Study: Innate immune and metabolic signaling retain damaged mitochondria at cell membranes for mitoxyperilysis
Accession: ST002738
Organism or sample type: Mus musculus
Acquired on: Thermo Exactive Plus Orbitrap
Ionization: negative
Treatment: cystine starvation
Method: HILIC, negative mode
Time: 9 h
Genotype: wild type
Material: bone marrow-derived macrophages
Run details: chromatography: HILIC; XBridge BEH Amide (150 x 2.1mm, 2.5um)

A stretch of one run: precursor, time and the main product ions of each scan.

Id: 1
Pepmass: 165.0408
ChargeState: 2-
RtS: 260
ms2:
- [149.010, 57]
- [137.024, 100]
- [136.017, 49]
- [96.960, 2]
- [94.981, 2]
- [93.035, 34]
- [93.001, 2]
- [92.027, 31]
- [87.045, 2]
- [79.957, 11]
- [74.990, 3]

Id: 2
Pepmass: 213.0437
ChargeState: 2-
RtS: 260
ms2:
- [213.044, 100]
- [207.975, 3]
- [200.857, 3]
- [193.129, 2]
- [157.507, 3]
- [150.921, 16]
- [142.596, 3]
- [119.419, 3]
- [107.893, 2]
- [107.506, 3]
- [106.470, 2]
- [96.960, 83]
- [85.156, 3]
- [82.688, 3]
- [76.297, 3]
- [73.161, 2]
- [71.104, 2]
- [53.921, 2]

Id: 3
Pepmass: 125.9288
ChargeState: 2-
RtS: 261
ms2:
- [143.357, 2]
- [134.789, 1]
- [129.847, 2]
- [125.929, 100]
- [118.333, 1]
- [115.424, 1]
- [113.006, 2]
- [112.684, 1]
- [103.152, 1]
- [96.159, 1]
- [92.059, 1]
- [86.174, 1]
- [68.100, 1]
- [51.474, 1]

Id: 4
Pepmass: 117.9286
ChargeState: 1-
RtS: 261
ms2:
- [117.929, 100]
- [104.859, 1]
- [102.077, 1]
- [100.926, 11]
- [74.090, 1]
- [63.051, 1]

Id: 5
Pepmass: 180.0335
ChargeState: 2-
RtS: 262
ms2:
- [180.034, 100]
- [116.072, 63]
- [107.775, 1]
- [104.499, 2]
- [94.981, 1]
- [91.634, 2]
- [81.358, 1]
- [80.597, 1]
- [79.957, 84]
- [73.041, 1]
- [72.680, 1]
- [69.355, 1]
- [53.136, 1]

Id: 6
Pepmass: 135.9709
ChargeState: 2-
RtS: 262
ms2:
- [146.180, 1]
- [140.827, 1]
- [135.971, 100]
- [109.942, 4]
- [109.041, 1]
- [105.960, 3]
- [99.301, 1]
- [96.201, 1]
- [93.430, 1]
- [92.027, 1]
- [85.714, 1]
- [80.965, 9]
- [77.556, 1]
- [75.231, 1]

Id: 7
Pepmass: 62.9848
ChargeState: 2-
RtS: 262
ms2:
- [62.992, 33]
- [62.985, 100]

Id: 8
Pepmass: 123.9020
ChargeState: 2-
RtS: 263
ms2:
- [131.631, 1]
- [126.766, 1]
- [123.902, 100]
- [121.981, 1]
- [92.674, 1]
- [83.157, 1]
- [79.957, 1]
- [77.124, 1]
- [73.471, 1]
- [72.290, 1]
- [65.691, 1]
- [60.575, 1]
- [59.885, 1]
- [57.843, 1]
- [55.084, 1]

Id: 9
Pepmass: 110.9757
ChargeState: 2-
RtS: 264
ms2:
- [110.976, 100]
- [95.952, 2]
- [80.965, 1]
- [79.957, 8]

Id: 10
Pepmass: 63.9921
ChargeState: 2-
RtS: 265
ms2:
- [63.992, 100]

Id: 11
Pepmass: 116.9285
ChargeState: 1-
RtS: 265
ms2:
- [116.929, 100]
- [99.926, 11]
- [73.029, 1]

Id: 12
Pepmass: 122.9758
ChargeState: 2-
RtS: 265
ms2:
- [122.976, 100]
- [94.981, 51]
- [91.633, 1]
- [79.957, 59]
- [78.986, 1]
- [64.970, 2]
- [59.013, 1]

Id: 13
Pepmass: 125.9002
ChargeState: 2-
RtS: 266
ms2:
- [140.137, 1]
- [138.728, 1]
- [125.900, 100]
- [121.049, 1]
- [85.106, 1]
- [78.977, 1]

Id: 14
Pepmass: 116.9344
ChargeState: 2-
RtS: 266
ms2:
- [99.926, 100]

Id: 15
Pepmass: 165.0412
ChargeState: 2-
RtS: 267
ms2:
- [165.041, 37]
- [149.010, 100]
- [137.024, 83]
- [136.017, 37]
- [93.035, 29]
- [93.001, 2]
- [92.027, 28]
- [91.022, 2]
- [80.965, 1]
- [79.957, 2]
- [74.990, 5]

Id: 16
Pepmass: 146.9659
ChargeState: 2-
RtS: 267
ms2:
- [61.988, 100]

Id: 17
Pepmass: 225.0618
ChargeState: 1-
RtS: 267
ms2:
- [201.980, 19]
- [178.834, 22]
- [133.884, 20]
- [115.837, 22]
- [96.961, 18]
- [80.965, 100]
- [50.923, 19]

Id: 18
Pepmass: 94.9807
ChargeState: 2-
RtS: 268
ms2:
- [94.981, 100]
- [91.552, 1]
- [85.016, 1]
- [79.957, 24]
- [72.529, 1]
- [69.744, 1]

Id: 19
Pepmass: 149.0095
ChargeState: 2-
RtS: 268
ms2:
- [149.010, 100]
- [136.372, 1]
- [117.567, 2]
- [91.922, 1]
- [91.634, 2]
- [87.803, 1]
- [84.847, 1]
- [77.201, 1]
- [76.170, 1]
- [75.755, 1]
- [75.609, 1]
- [70.791, 1]
- [63.129, 1]
- [58.837, 1]
- [58.207, 1]
- [55.570, 1]
- [54.618, 1]

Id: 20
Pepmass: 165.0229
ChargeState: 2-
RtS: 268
ms2:
- [165.023, 7]
- [149.010, 100]
- [137.024, 60]
- [136.017, 29]
- [121.030, 1]
- [93.035, 22]
- [93.001, 3]
- [92.027, 19]
- [91.022, 2]
- [80.965, 1]
- [79.957, 2]
- [74.990, 5]

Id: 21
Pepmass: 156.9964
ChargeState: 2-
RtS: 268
ms2:
- [172.372, 1]
- [156.997, 100]
- [131.379, 1]
- [129.978, 1]
- [116.178, 1]
- [114.934, 1]
- [110.997, 1]
- [104.257, 1]
- [103.429, 1]
- [98.956, 1]
- [93.035, 2]
- [91.635, 1]
- [91.632, 2]
- [88.205, 1]
- [79.957, 2]
- [69.537, 1]
- [68.992, 1]
- [50.283, 1]

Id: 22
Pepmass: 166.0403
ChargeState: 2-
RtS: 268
ms2:
- [166.040, 33]
- [150.009, 100]
- [149.010, 11]
- [139.469, 1]
- [138.028, 41]
- [137.025, 11]
- [137.020, 17]
- [136.016, 5]
- [123.225, 1]
- [94.038, 12]
- [94.001, 1]
- [93.097, 1]
- [93.034, 5]
- [93.030, 12]
- [92.027, 3]
- [91.022, 1]
- [75.990, 2]
- [74.990, 3]

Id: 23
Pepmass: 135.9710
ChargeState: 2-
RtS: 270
ms2:
- [135.971, 100]
- [109.942, 4]
- [105.960, 2]
- [82.969, 1]
- [82.961, 4]
- [80.965, 8]

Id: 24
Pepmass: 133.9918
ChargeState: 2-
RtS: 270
ms2:
- [133.992, 48]
- [80.965, 100]
- [79.957, 1]

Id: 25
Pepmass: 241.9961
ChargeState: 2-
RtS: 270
ms2:
- [253.024, 2]
- [252.021, 39]
- [237.021, 28]
- [236.014, 4]
- [222.982, 3]
- [219.980, 8]
- [218.976, 100]
- [209.016, 2]
- [208.008, 20]
- [203.965, 22]
- [197.987, 12]
- [185.015, 11]
- [155.989, 7]
- [155.015, 2]
- [140.004, 7]
- [91.633, 3]
- [80.965, 7]
- [79.957, 27]

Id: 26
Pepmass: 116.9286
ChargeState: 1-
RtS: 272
ms2:
- [116.929, 100]
- [99.926, 11]

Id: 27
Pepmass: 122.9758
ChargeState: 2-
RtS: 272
ms2:
- [122.976, 100]
- [94.981, 49]
- [79.957, 59]
- [64.970, 2]
- [59.013, 1]

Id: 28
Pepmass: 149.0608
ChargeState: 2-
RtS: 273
ms2:
- [149.061, 100]
- [120.022, 5]
- [93.035, 3]
- [92.027, 2]

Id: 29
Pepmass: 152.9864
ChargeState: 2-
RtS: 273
ms2:
- [152.986, 88]
- [120.960, 100]
- [96.960, 1]
- [79.957, 33]
- [76.970, 15]

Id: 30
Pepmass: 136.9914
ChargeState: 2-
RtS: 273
ms2:
- [139.490, 1]
- [136.991, 100]
- [126.063, 1]
- [120.300, 1]
- [120.204, 1]
- [116.753, 1]
- [95.050, 3]
- [93.035, 5]
- [79.957, 39]
- [78.382, 1]
- [73.029, 5]
- [72.579, 1]
- [67.713, 1]
- [64.970, 6]
- [59.013, 1]
- [54.677, 1]
- [54.553, 1]
- [51.577, 1]

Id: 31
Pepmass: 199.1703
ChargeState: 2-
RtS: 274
ms2:
- [199.170, 100]
- [180.051, 1]
- [176.954, 1]
- [170.986, 11]
- [170.918, 1]
- [169.978, 2]
- [151.101, 1]
- [126.996, 3]
- [125.988, 3]
- [111.692, 1]
- [110.631, 1]
- [96.960, 3]
- [79.957, 1]
- [64.336, 1]
- [54.045, 1]
- [53.567, 1]

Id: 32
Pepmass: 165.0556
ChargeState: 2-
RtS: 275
ms2:
- [165.056, 26]
- [149.010, 100]
- [137.025, 9]
- [136.017, 5]
- [121.030, 3]
- [93.035, 7]
- [93.001, 3]
- [92.027, 3]
- [91.022, 2]
- [80.965, 1]
- [74.990, 4]

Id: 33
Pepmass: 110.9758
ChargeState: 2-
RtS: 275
ms2:
- [127.099, 1]
- [110.976, 100]
- [97.520, 1]
- [97.311, 1]
- [95.952, 1]
- [95.934, 1]
- [91.633, 5]
- [89.724, 1]
- [84.913, 1]
- [83.050, 1]
- [80.965, 2]
- [79.957, 8]
- [74.726, 1]
- [73.876, 1]
- [71.883, 1]
- [62.616, 1]
- [59.420, 1]
- [57.482, 1]

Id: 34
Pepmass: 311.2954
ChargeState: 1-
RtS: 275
ms2:
- [311.296, 100]
- [311.169, 8]

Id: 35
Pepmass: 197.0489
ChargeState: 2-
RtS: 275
ms2:
- [197.049, 100]
- [165.023, 1]
- [146.025, 1]
- [137.719, 1]
- [137.488, 1]
- [129.537, 1]
- [106.498, 1]
- [100.436, 1]
- [96.960, 1]
- [94.981, 13]
- [92.773, 1]
- [85.362, 1]
- [79.957, 6]
- [65.124, 1]
- [63.359, 1]

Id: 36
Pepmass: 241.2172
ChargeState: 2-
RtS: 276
ms2:
- [263.649, 1]
- [252.022, 2]
- [241.217, 100]
- [237.021, 2]
- [218.976, 8]
- [203.966, 2]
- [197.155, 5]
- [188.097, 1]
- [177.029, 1]
- [152.381, 1]
- [146.962, 1]
- [143.534, 1]
- [137.545, 1]
- [136.375, 1]
- [135.265, 1]
- [93.818, 1]
- [80.965, 1]
- [79.957, 2]

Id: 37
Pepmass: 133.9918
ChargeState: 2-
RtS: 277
ms2:
- [133.992, 47]
- [80.965, 100]
- [79.957, 2]

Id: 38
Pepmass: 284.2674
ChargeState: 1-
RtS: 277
ms2:
- [284.268, 100]

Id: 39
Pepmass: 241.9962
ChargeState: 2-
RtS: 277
ms2:
- [253.024, 3]
- [252.021, 54]
- [241.996, 13]
- [238.025, 2]
- [237.022, 33]
- [223.990, 2]
- [219.980, 8]
- [218.976, 100]
- [208.007, 18]
- [204.968, 3]
- [203.965, 35]
- [197.987, 16]
- [185.015, 10]
- [155.989, 7]
- [155.015, 2]
- [140.004, 9]
- [80.965, 2]
- [79.957, 27]

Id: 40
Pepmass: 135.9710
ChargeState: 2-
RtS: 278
ms2:
- [135.971, 100]
- [128.741, 1]
- [117.318, 1]
- [109.942, 3]
- [105.961, 4]
- [104.649, 1]
- [103.799, 1]
- [82.961, 8]
- [80.965, 7]
- [79.957, 1]

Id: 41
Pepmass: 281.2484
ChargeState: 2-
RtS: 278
ms2:
- [281.249, 100]
- [177.257, 1]
- [91.633, 1]
- [75.540, 1]

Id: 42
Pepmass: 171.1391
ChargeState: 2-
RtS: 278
ms2:
- [181.836, 2]
- [171.139, 100]
- [149.056, 1]
- [127.076, 2]
- [109.034, 2]
- [107.892, 1]
- [107.050, 3]
- [98.779, 2]
- [83.759, 1]
- [79.957, 2]
- [72.589, 1]
- [71.710, 1]
- [66.971, 1]
- [64.648, 1]
- [60.464, 1]
- [60.137, 1]
- [56.655, 1]
- [55.557, 2]

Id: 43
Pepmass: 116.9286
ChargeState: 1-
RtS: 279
ms2:
- [116.929, 100]
- [99.926, 11]

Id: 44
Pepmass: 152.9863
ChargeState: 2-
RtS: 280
ms2:
- [152.986, 73]
- [120.960, 100]
- [96.960, 4]
- [80.965, 2]
- [79.957, 33]
- [76.970, 14]

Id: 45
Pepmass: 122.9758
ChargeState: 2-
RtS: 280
ms2:
- [122.976, 100]
- [94.981, 47]
- [79.957, 49]
- [64.970, 3]
- [59.013, 1]

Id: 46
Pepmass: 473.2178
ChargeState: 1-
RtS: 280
ms2:
- [59.013, 100]

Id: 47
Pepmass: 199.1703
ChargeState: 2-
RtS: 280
ms2:
- [214.179, 1]
- [208.812, 1]
- [199.170, 100]
- [191.803, 1]
- [186.142, 1]
- [170.986, 8]
- [170.900, 1]
- [158.950, 1]
- [155.004, 1]
- [151.269, 1]
- [144.976, 1]
- [126.996, 1]
- [125.988, 1]
- [97.715, 1]
- [96.960, 5]
- [78.537, 1]
- [72.622, 1]
- [65.659, 1]

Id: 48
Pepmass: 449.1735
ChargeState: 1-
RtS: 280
ms2:
- [283.265, 100]
- [141.941, 20]
- [118.859, 20]
- [81.974, 18]

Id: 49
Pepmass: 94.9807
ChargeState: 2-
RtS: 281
ms2:
- [106.157, 1]
- [100.605, 1]
- [94.981, 100]
- [85.287, 1]
- [84.507, 1]
- [83.383, 1]
- [81.131, 1]
- [79.957, 28]
- [77.970, 1]
- [74.605, 1]
- [69.454, 1]
- [64.793, 1]
- [61.423, 1]
- [58.048, 1]
- [54.960, 1]
- [54.710, 1]
- [51.548, 1]

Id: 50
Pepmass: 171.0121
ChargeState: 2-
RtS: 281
ms2:
- [180.632, 2]
- [171.012, 100]
- [144.080, 2]
- [120.532, 2]
- [107.050, 2]
- [93.668, 1]
- [87.822, 2]
- [79.957, 3]
- [70.995, 1]
- [69.582, 2]
- [64.618, 1]
- [63.503, 1]
- [57.465, 1]
- [52.281, 2]
- [51.421, 2]
- [50.555, 1]

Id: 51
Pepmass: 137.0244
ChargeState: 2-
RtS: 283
ms2:
- [137.024, 83]
- [93.034, 100]
- [79.957, 13]
- [64.970, 3]

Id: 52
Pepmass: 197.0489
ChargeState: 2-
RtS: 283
ms2:
- [218.214, 1]
- [211.542, 1]
- [204.613, 1]
- [197.049, 100]
- [174.585, 1]
- [165.968, 1]
- [114.493, 1]
- [112.293, 1]
- [110.247, 1]
- [109.175, 1]
- [94.981, 13]
- [83.348, 1]
- [79.957, 6]
- [75.225, 1]
- [71.410, 1]
- [59.802, 1]
- [56.777, 1]

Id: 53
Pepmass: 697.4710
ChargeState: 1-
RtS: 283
ms2:
- [283.264, 100]

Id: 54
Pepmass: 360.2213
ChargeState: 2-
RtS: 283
ms2:
- [360.222, 100]
- [299.341, 1]
- [238.729, 1]
- [156.320, 1]
- [148.821, 1]
- [131.666, 1]
- [128.376, 1]
- [127.762, 1]
- [127.432, 1]
- [112.581, 1]
- [112.537, 1]
- [106.981, 2]
- [92.538, 1]
- [91.633, 1]
- [79.957, 1]
- [73.416, 1]
- [67.845, 1]
- [59.738, 1]

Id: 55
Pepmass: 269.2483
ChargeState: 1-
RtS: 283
ms2:
- [269.249, 100]
- [117.843, 1]

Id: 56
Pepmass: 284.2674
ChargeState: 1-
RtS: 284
ms2:
- [284.268, 100]

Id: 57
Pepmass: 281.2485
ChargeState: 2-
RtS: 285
ms2:
- [281.249, 100]

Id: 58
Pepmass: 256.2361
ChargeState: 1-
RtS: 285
ms2:
- [256.236, 100]

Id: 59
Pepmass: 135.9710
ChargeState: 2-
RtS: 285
ms2:
- [150.159, 1]
- [135.971, 100]
- [109.942, 3]
- [105.960, 2]
- [91.634, 1]
- [82.961, 4]
- [80.965, 6]

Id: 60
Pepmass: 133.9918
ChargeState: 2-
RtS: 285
ms2:
- [133.992, 48]
- [80.965, 100]
- [79.957, 1]
